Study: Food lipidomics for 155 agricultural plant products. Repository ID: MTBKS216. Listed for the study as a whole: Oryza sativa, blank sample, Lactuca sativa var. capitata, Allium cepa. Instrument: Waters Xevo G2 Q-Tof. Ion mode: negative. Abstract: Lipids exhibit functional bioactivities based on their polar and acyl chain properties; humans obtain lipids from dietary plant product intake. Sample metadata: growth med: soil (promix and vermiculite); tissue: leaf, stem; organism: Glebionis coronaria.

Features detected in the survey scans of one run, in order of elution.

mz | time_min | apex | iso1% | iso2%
951.492 | 11.35 | 1.4e2 | - | -
322.715 | 11.36 | 3.2e2 | - | -
197.809 | 11.36 | 2.4e2 | - | -
106.040 | 11.36 | 1.8e2 | - | -
485.278 | 11.36 | 1.7e2 | - | -
120.022 | 11.36 | 1.6e2 | - | -
137.010 | 11.37 | 1.5e2 | - | -
672.462 | 11.37 | 5.3e2 | - | -
937.538 | 11.37 | 3.1e2 | - | -
231.930 | 11.37 | 2.0e2 | - | -
691.424 | 11.37 | 3.9e2 | - | -
673.484 | 11.38 | 2.1e2 | - | -
694.450 | 11.38 | 2.8e2 | - | -
735.463 | 11.38 | 1.8e2 | - | -
324.715 | 11.39 | 2.0e2 | - | -
144.879 | 11.40 | 2.6e2 | - | -
110.044 | 11.41 | 1.6e2 | - | -
939.520 | 11.41 | 1.6e2 | - | -
130.041 | 11.41 | 2.5e2 | - | -
670.453 | 11.41 | 2.1e2 | - | -
756.423 | 11.41 | 2.0e2 | - | -
126.056 | 11.41 | 1.6e2 | - | -
106.039 | 11.42 | 2.5e2 | - | -
197.811 | 11.42 | 1.9e2 | - | -
146.965 | 11.43 | 3.5e2 | - | -
124.052 | 11.43 | 2.8e2 | - | -
322.714 | 11.43 | 2.6e2 | - | -
813.398 | 11.43 | 2.4e2 | - | -
672.464 | 11.43 | 5.7e2 | - | -
699.486 | 11.43 | 1.6e2 | - | -
696.468 | 11.44 | 5.2e2 | - | -
691.427 | 11.44 | 2.1e2 | - | -
318.718 | 11.44 | 2.0e2 | - | -
106.039 | 11.44 | 2.4e2 | - | -
673.464 | 11.44 | 1.9e2 | - | -
112.998 | 11.44 | 1.7e2 | - | -
137.036 | 11.45 | 1.9e2 | - | -
696.457 | 11.45 | 3.0e2 | - | -
286.758 | 11.45 | 2.0e2 | - | -
219.847 | 11.45 | 1.4e2 | - | -
187.937 | 11.47 | 1.8e2 | - | -
672.469 | 11.47 | 4.4e2 | - | -
670.460 | 11.48 | 3.4e2 | - | -
134.032 | 11.48 | 2.0e2 | - | -
324.716 | 11.48 | 1.5e2 | - | -
320.718 | 11.49 | 2.0e2 | - | -
322.718 | 11.49 | 3.4e2 | - | -
159.974 | 11.49 | 1.5e2 | - | -
130.040 | 11.49 | 1.4e2 | - | -
187.943 | 11.50 | 2.1e2 | - | -
136.054 | 11.50 | 2.1e2 | - | -
937.541 | 11.50 | 2.0e2 | - | -
146.878 | 11.50 | 1.6e2 | - | -
697.473 | 11.51 | 4.5e2 | - | -
144.885 | 11.51 | 4.3e2 | - | -
672.465 | 11.52 | 2.9e2 | - | -
181.939 | 11.52 | 1.6e2 | - | -
694.449 | 11.52 | 2.6e2 | - | -
150.067 | 11.52 | 2.6e2 | - | -
322.710 | 11.53 | 3.5e2 | - | -
204.943 | 11.53 | 1.8e2 | - | -
780.441 | 11.53 | 1.5e2 | - | -
320.714 | 11.53 | 2.8e2 | - | -
139.009 | 11.53 | 2.7e2 | - | -
197.808 | 11.53 | 2.4e2 | - | -
756.443 | 11.54 | 1.7e2 | - | -
673.471 | 11.54 | 2.3e2 | - | -
127.052 | 11.54 | 1.5e2 | - | -
158.974 | 11.55 | 3.4e2 | - | -
195.808 | 11.55 | 1.9e2 | - | -
320.728 | 11.55 | 2.3e2 | - | -
734.455 | 11.55 | 2.0e2 | - | -
187.939 | 11.55 | 1.7e2 | - | -
757.442 | 11.55 | 1.7e2 | - | -
791.419 | 11.55 | 1.7e2 | - | -
672.470 | 11.56 | 4.0e2 | - | -
486.269 | 11.57 | 2.3e2 | - | -
144.882 | 11.57 | 5.0e2 | - | -
322.715 | 11.57 | 2.8e2 | - | -
691.440 | 11.58 | 2.0e2 | - | -
698.483 | 11.59 | 4.2e2 | - | -
144.885 | 11.59 | 3.3e2 | - | -
123.058 | 11.59 | 2.1e2 | - | -
937.540 | 11.60 | 2.6e2 | - | -
322.719 | 11.60 | 2.5e2 | - | -
195.812 | 11.60 | 1.5e2 | - | -
124.052 | 11.60 | 2.4e2 | - | -
106.041 | 11.61 | 1.7e2 | - | -
791.402 | 11.61 | 1.6e2 | - | -
201.955 | 11.62 | 1.9e2 | - | -
693.454 | 11.62 | 5.2e2 | - | -
322.711 | 11.62 | 2.4e2 | - | -
142.875 | 11.62 | 1.7e2 | - | -
144.880 | 11.63 | 3.3e2 | - | -
146.968 | 11.63 | 2.3e2 | - | -
134.029 | 11.63 | 1.7e2 | - | -
197.807 | 11.63 | 2.8e2 | - | -
148.051 | 11.63 | 1.6e2 | - | -
221.838 | 11.64 | 1.5e2 | - | -
672.480 | 11.64 | 4.0e2 | - | -
673.482 | 11.65 | 3.6e2 | - | -
187.934 | 11.65 | 3.4e2 | - | -
694.450 | 11.65 | 2.3e2 | - | -
937.525 | 11.65 | 1.9e2 | - | -
106.040 | 11.65 | 1.6e2 | - | -
157.931 | 11.66 | 1.6e2 | - | -
120.059 | 11.66 | 1.6e2 | - | -
318.718 | 11.66 | 1.6e2 | - | -
134.037 | 11.66 | 2.1e2 | - | -
100.937 | 11.67 | 4.2e2 | - | -
136.051 | 11.67 | 1.4e2 | - | -
100.932 | 11.68 | 5.1e2 | - | -
197.808 | 11.69 | 3.5e2 | - | -
123.057 | 11.69 | 2.2e2 | - | -
693.452 | 11.69 | 6.2e2 | 38 | -
672.473 | 11.69 | 6.1e2 | - | -
130.037 | 11.69 | 1.4e2 | - | -
698.486 | 11.70 | 2.8e2 | - | -
672.461 | 11.70 | 2.6e2 | - | -
937.553 | 11.70 | 1.7e2 | - | -
122.034 | 11.70 | 1.4e2 | - | -
669.459 | 11.71 | 3.8e2 | - | -
734.444 | 11.71 | 2.2e2 | - | -
124.047 | 11.71 | 2.0e2 | - | -
146.964 | 11.71 | 1.9e2 | - | -
669.445 | 11.72 | 5.2e2 | - | -
322.714 | 11.72 | 3.6e2 | - | -
107.025 | 11.72 | 2.0e2 | - | -
195.813 | 11.72 | 1.9e2 | - | -
127.050 | 11.73 | 2.3e2 | - | -
485.288 | 11.73 | 1.6e2 | - | -
937.534 | 11.73 | 4.3e2 | - | -
158.969 | 11.73 | 2.7e2 | - | -
112.997 | 11.73 | 2.1e2 | - | -
197.805 | 11.74 | 2.2e2 | - | -
146.967 | 11.74 | 2.0e2 | - | -
136.052 | 11.75 | 1.8e2 | - | -
231.927 | 11.75 | 1.5e2 | - | -
144.880 | 11.75 | 2.3e2 | - | -
696.467 | 11.75 | 4.0e2 | - | -
485.280 | 11.76 | 1.4e2 | - | -
100.932 | 11.76 | 4.9e2 | - | -
694.451 | 11.76 | 3.2e2 | - | -
124.053 | 11.76 | 2.8e2 | - | -
110.040 | 11.76 | 1.4e2 | - | -
320.722 | 11.77 | 2.8e2 | - | -
148.050 | 11.77 | 1.5e2 | - | -
157.932 | 11.78 | 1.4e2 | - | -
144.880 | 11.78 | 4.9e2 | - | -
734.458 | 11.78 | 2.5e2 | - | -
485.274 | 11.78 | 1.4e2 | - | -
672.462 | 11.79 | 5.1e2 | - | -
187.942 | 11.79 | 3.0e2 | - | -
219.848 | 11.79 | 2.7e2 | - | -
938.544 | 11.80 | 2.7e2 | - | -
120.057 | 11.80 | 2.2e2 | - | -
245.941 | 11.80 | 1.6e2 | - | -
377.277 | 11.80 | 1.5e2 | - | -
951.510 | 11.80 | 2.2e2 | - | -
146.965 | 11.80 | 1.8e2 | - | -
139.007 | 11.80 | 1.7e2 | - | -
239.066 | 11.81 | 1.7e2 | - | -
672.447 | 11.81 | 3.7e2 | - | -
322.715 | 11.81 | 3.5e2 | - | -
670.443 | 11.82 | 2.2e2 | - | -
134.038 | 11.82 | 2.2e2 | - | -
697.465 | 11.83 | 3.5e2 | - | -
219.844 | 11.83 | 1.5e2 | - | -
758.456 | 11.83 | 1.5e2 | - | -
261.894 | 11.83 | 1.4e2 | - | -
123.054 | 11.83 | 3.3e2 | - | -
485.292 | 11.83 | 2.0e2 | - | -
124.050 | 11.84 | 2.6e2 | - | -
158.976 | 11.84 | 2.8e2 | - | -
691.445 | 11.84 | 2.0e2 | - | -
113.001 | 11.84 | 1.6e2 | - | -
672.470 | 11.85 | 6.3e2 | - | -
107.025 | 11.85 | 2.2e2 | - | -
696.473 | 11.87 | 5.7e2 | - | -
142.882 | 11.87 | 4.0e2 | - | -
694.456 | 11.87 | 3.0e2 | - | -
320.725 | 11.87 | 4.1e2 | - | -
110.041 | 11.88 | 2.6e2 | - | -
137.028 | 11.88 | 3.2e2 | - | -
134.037 | 11.88 | 2.1e2 | - | -
322.713 | 11.88 | 4.0e2 | - | -
146.965 | 11.88 | 3.0e2 | - | -
692.435 | 11.89 | 1.5e2 | - | -
127.049 | 11.89 | 1.8e2 | - | -
158.972 | 11.90 | 2.7e2 | - | -
124.043 | 11.90 | 1.6e2 | - | -
121.042 | 11.90 | 2.4e2 | - | -
144.881 | 11.90 | 3.2e2 | - | -
107.022 | 11.91 | 2.4e2 | - | -
697.493 | 11.91 | 4.2e2 | - | -
100.934 | 11.92 | 5.0e2 | - | -
106.041 | 11.92 | 3.8e2 | - | -
938.547 | 11.92 | 2.5e2 | - | -
758.465 | 11.92 | 1.6e2 | - | -
696.463 | 11.93 | 5.5e2 | - | -
